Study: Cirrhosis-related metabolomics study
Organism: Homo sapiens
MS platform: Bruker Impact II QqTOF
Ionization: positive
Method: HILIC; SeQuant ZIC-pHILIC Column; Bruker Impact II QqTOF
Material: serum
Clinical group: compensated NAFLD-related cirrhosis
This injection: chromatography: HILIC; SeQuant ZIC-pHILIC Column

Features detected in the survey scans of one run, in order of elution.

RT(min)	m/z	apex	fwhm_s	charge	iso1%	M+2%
7.20	867.064	1.2e3	12	-	-	-
7.20	132.106	5.7e2	28	-	-	-
7.25	281.119	1.5e3	14	-	-	-
7.25	583.237	8.7e2	28	-	-	-
7.25	602.358	7.9e2	34	-	-	-
7.30	742.485	1.6e3	20	1	55	-
7.30	199.087	1.0e3	12	-	-	-
7.30	160.138	9.5e2	17	-	-	-
7.35	438.276	9.0e2	70	-	-	-
7.35	483.259	5.7e2	46	-	-	-
7.40	501.212	9.4e2	29	-	-	-
7.45	118.053	1.7e3	18	-	-	-
7.45	131.122	8.6e2	32	-	-	-
7.45	518.328	6.9e2	18	-	-	-
7.45	337.278	5.0e2	15	-	-	-
7.45	659.381	4.8e2	12	-	-	-
7.49	246.212	1.9e3	94	-	-	-
7.49	125.075	6.8e2	47	-	-	-
7.55	511.366	1.8e3	47	-	-	-
7.55	792.368	1.2e3	18	-	-	-
7.55	426.268	6.2e2	58	-	-	-
7.59	715.227	2.5e3	15	-	-	-
7.59	794.382	1.2e3	15	-	-	-
7.59	737.210	8.6e2	15	-	-	-
7.59	853.452	8.0e2	12	-	-	-
7.59	108.048	7.1e2	15	-	-	-
7.59	144.986	6.2e2	35	-	-	-
7.64	768.364	1.6e3	18	-	-	-
7.64	129.070	1.0e3	26	-	-	-
7.64	258.114	8.1e2	15	-	-	-
7.64	380.101	7.3e2	12	-	-	-
7.64	139.054	6.0e2	23	-	-	-
7.69	540.301	1.7e3	23	1	34	-
7.69	148.047	1.2e3	20	-	-	-
7.69	568.339	7.7e2	12	-	-	-
7.69	190.087	7.4e2	23	-	-	-
7.69	148.065	7.3e2	14	-	-	-
7.69	783.588	6.5e2	29	-	-	-
7.69	689.568	6.2e2	17	-	-	-
7.69	787.609	6.1e2	17	-	-	-
7.74	114.070	2.2e3	29	-	-	-
7.74	147.081	1.2e3	23	-	-	-
7.74	566.318	9.8e2	23	-	-	-
7.74	702.574	8.5e2	170	-	-	-
7.74	152.075	5.5e2	23	-	-	-
7.74	761.600	5.4e2	29	-	-	-
7.74	806.582	5.0e2	20	-	-	-
7.79	675.550	1.3e3	55	-	-	-
7.79	518.332	1.2e3	18	-	-	-
7.79	456.315	8.9e2	81	-	-	-
7.79	228.202	7.7e2	44	-	-	-
7.79	116.074	5.7e2	23	-	-	-
7.79	777.704	5.5e2	38	-	-	-
7.79	729.598	5.4e2	41	-	-	-
7.79	418.249	5.1e2	32	-	-	-
7.83	132.106	1.9e3	26	-	-	-
7.83	282.107	1.2e3	96	-	-	-
7.83	954.604	8.9e2	26	-	-	-
7.83	120.085	5.2e2	12	-	-	-
7.83	958.614	4.0e2	17	-	-	-
7.88	478.298	8.9e2	61	-	-	-
7.88	413.148	8.0e2	15	-	-	-
7.93	639.444	1.3e3	18	-	-	-
7.93	441.250	7.9e2	20	-	-	-
7.98	202.160	2.3e3	18	-	-	-
7.98	123.069	1.4e3	12	-	-	-
7.98	409.241	8.3e2	58	-	-	-
7.98	500.284	7.4e2	87	-	-	-
8.03	84.084	1.9e3	9	-	-	-
8.03	855.348	1.1e3	17	-	-	-
8.03	621.321	9.0e2	17	-	-	-
8.08	76.042	1.7e3	14	-	-	-
8.08	645.324	1.3e3	12	-	-	-
8.08	201.117	1.2e3	38	-	-	-
8.08	199.069	1.1e3	12	-	-	-
8.08	623.337	9.9e2	14	-	-	-
8.13	597.324	1.7e3	17	-	-	-
8.13	380.263	6.5e2	38	-	-	-
8.17	165.080	2.6e3	12	-	-	-
8.17	169.065	2.4e3	17	-	-	-
8.17	613.428	2.2e3	12	-	-	-
8.17	132.106	2.2e3	15	-	-	-
8.17	224.117	1.7e3	15	-	-	-
8.17	176.144	1.5e3	15	-	-	-
8.17	186.080	1.4e3	12	-	-	-
8.17	222.103	1.3e3	12	-	-	-
8.22	118.076	1.8e3	18	-	-	-
8.22	140.073	1.4e3	12	-	-	-
8.22	659.383	9.4e2	15	-	-	-
8.22	439.288	6.2e2	70	-	-	-
8.27	209.061	2.5e3	12	-	-	-
8.27	155.050	1.1e3	26	-	-	-
8.27	642.358	9.0e2	15	-	-	-
8.27	412.263	7.4e2	26	-	-	-
8.27	441.246	7.3e2	38	-	-	-
8.32	499.361	6.9e2	14	-	-	-
8.37	241.088	6.6e2	11	-	-	-
8.38	317.213	4.7e2	12	-	-	-
8.41	134.064	7.9e2	20	-	-	-
8.41	311.206	7.2e2	58	-	-	-
8.41	550.392	5.2e2	14	-	-	-
8.45	294.160	1.1e3	20	-	-	-
8.46	103.054	7.4e2	6	-	-	-
8.46	186.117	7.4e2	9	-	-	-
8.46	290.094	7.3e2	23	-	-	-
8.46	131.122	6.0e2	14	-	-	-
8.51	783.583	7.3e2	50	-	-	-
8.56	810.613	6.1e2	20	-	-	-
8.56	499.355	5.8e2	14	-	-	-
8.57	261.150	1.5e3	14	-	-	-
8.57	303.198	1.4e3	15	-	-	-
8.57	105.033	1.3e3	20	-	-	-
8.57	295.134	7.9e2	12	-	-	-
8.57	160.138	6.9e2	18	-	-	-
8.60	204.108	1.1e3	9	-	-	-
8.60	125.075	5.1e2	29	-	-	-
8.65	432.054	1.6e3	20	-	-	-
8.65	201.116	7.1e2	21	-	-	-
8.65	144.986	6.6e2	32	-	-	-
8.70	148.101	1.8e3	17	-	-	-
8.70	762.353	1.5e3	20	-	-	-
8.70	350.092	1.4e3	27	-	-	-
8.70	764.369	1.3e3	20	1	42	-
8.70	88.025	1.2e3	12	-	-	-
8.70	114.131	7.5e2	11	-	-	-
8.70	281.119	7.4e2	11	-	-	-
8.70	158.123	6.1e2	17	-	-	-
8.75	531.190	2.1e3	18	-	-	-
8.75	434.052	1.2e3	20	-	-	-
8.75	786.353	1.0e3	15	1	60	-
8.75	663.194	1.0e3	9	-	-	-
8.75	680.218	8.0e2	12	-	-	-
8.80	738.355	2.1e3	23	1	39	-
8.80	386.163	1.2e3	18	-	-	-
8.80	677.186	9.2e2	15	-	-	-
8.90	539.200	1.7e3	12	-	-	-
8.95	576.337	1.7e3	15	-	-	-
8.95	162.117	1.6e3	12	-	-	-
8.95	624.337	1.0e3	18	-	-	-
8.95	146.122	9.5e2	12	-	-	-
8.95	204.092	9.4e2	24	-	-	-
8.95	222.104	7.8e2	30	-	-	-
9.00	148.080	1.2e3	15	-	-	-
9.05	329.163	8.8e2	12	-	-	-
9.10	526.322	2.5e3	12	-	-	-
9.10	707.439	5.7e2	21	-	-	-
9.15	155.015	1.3e3	27	-	-	-
9.15	254.054	8.6e2	15	-	-	-
9.19	140.020	1.6e3	12	-	-	-
9.19	227.055	1.1e3	12	-	-	-
9.19	225.075	8.0e2	12	-	-	-
9.19	208.049	7.5e2	12	-	-	-
9.19	143.075	5.8e2	26	-	-	-
9.24	181.076	1.1e3	34	-	-	-
9.29	499.225	1.5e3	15	-	-	-
9.29	84.084	1.5e3	12	-	-	-
9.29	829.889	9.4e2	12	-	-	-
9.29	502.236	9.1e2	12	-	-	-
9.29	343.196	7.4e2	15	-	-	-
9.29	217.104	6.9e2	21	-	-	-
9.29	511.369	4.2e2	26	-	-	-
9.34	132.070	2.6e3	15	-	-	-
9.34	432.151	2.6e3	21	-	-	-
9.34	566.353	2.0e3	15	-	-	-
9.34	133.065	1.9e3	15	-	-	-
9.34	590.355	1.8e3	18	-	-	-
9.34	568.368	1.7e3	18	1	30	-
9.34	808.590	1.3e3	39	1	51	-
9.34	689.570	1.3e3	27	-	-	-
9.34	433.146	9.2e2	15	-	-	-
9.34	480.353	6.4e2	56	-	-	-
9.39	701.568	2.6e3	27	1	49	-
9.39	675.553	2.0e3	24	-	-	-
9.39	114.058	1.9e3	21	-	-	-
9.39	729.600	1.5e3	30	1	45	-
9.39	806.574	1.2e3	24	-	-	-
9.39	731.616	8.7e2	21	-	-	-
9.39	785.662	7.9e2	26	-	-	-
9.39	757.629	6.8e2	18	-	-	-
9.39	311.207	5.9e2	24	-	-	-
9.39	813.689	5.0e2	15	-	-	-
9.44	94.068	2.3e3	12	-	-	-
9.44	810.611	2.3e3	27	1	46	55
9.44	426.365	1.9e3	18	-	-	-
9.44	144.070	1.5e3	15	-	-	-
9.44	424.351	1.1e3	30	-	-	-
9.44	276.149	9.1e2	21	-	-	-
9.44	146.085	6.0e2	21	-	-	-
9.49	129.106	2.4e3	12	-	-	-
9.49	400.348	1.8e3	9	-	-	-
9.49	398.333	1.6e3	9	-	-	-
9.49	247.134	1.2e3	18	-	-	-
9.49	154.057	1.1e3	12	-	-	-
9.49	215.143	9.8e2	18	-	-	-
9.54	228.201	9.3e2	48	-	-	-
9.59	99.047	7.7e2	32	-	-	-
9.64	86.063	9.2e2	32	-	-	-
9.64	437.270	5.4e2	26	-	-	-
9.77	88.042	1.5e3	9	-	-	-
9.78	152.042	2.5e3	12	-	-	-
